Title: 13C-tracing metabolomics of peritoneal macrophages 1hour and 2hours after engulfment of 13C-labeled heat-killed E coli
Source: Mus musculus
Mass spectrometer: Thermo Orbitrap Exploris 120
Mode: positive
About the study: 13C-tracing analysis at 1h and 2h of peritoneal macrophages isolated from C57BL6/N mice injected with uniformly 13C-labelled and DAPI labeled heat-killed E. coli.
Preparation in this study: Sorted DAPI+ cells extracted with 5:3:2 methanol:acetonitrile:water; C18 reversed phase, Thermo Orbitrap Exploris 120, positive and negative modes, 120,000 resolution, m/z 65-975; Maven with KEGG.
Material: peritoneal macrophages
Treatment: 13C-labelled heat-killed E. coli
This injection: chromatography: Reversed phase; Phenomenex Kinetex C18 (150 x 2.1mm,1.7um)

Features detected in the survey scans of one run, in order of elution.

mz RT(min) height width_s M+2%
492.364 2.56 9.1e4 4 -
249.182 2.56 4.2e4 4 -
110.522 2.57 1.1e5 3 -
494.841 2.57 8.3e4 5 -
472.828 2.57 7.5e4 5 -
470.351 2.57 7.4e4 8 -
129.122 2.57 7.1e4 6 -
182.140 2.57 5.4e4 2 -
144.113 2.57 5.2e4 2 -
112.095 2.57 5.0e4 12 -
154.117 2.57 4.7e4 3 -
247.167 2.57 4.6e4 4 -
178.134 2.57 4.0e4 4 -
688.521 2.57 8.5e4 2 -
577.469 2.57 6.4e4 4 -
814.632 2.57 4.0e4 6 -
553.390 2.58 5.9e5 5 -
187.112 2.58 4.8e4 1 -
145.954 2.58 4.0e4 7 -
758.525 2.58 3.8e4 7 -
105.043 2.58 3.7e4 11 -
531.408 2.58 3.4e5 5 -
202.135 2.58 3.1e5 2 -
644.495 2.58 1.2e5 2 -
429.261 2.58 6.0e4 1 -
450.815 2.58 5.4e4 6 -
156.077 2.58 4.5e4 4 -
112.520 2.59 1.5e5 8 -
576.466 2.59 1.4e5 5 -
835.605 2.59 1.2e5 43 -
470.852 2.59 4.0e4 3 -
84.063 2.59 5.2e4 4 -
167.118 2.59 4.2e4 28 -
600.468 2.60 1.8e5 2 -
794.061 2.60 1.0e5 13 -
605.424 2.60 6.1e4 1 -
874.555 2.60 6.0e4 25 -
849.542 2.60 7.8e4 14 -
353.121 2.60 6.8e4 2 -
397.333 2.60 5.2e4 6 -
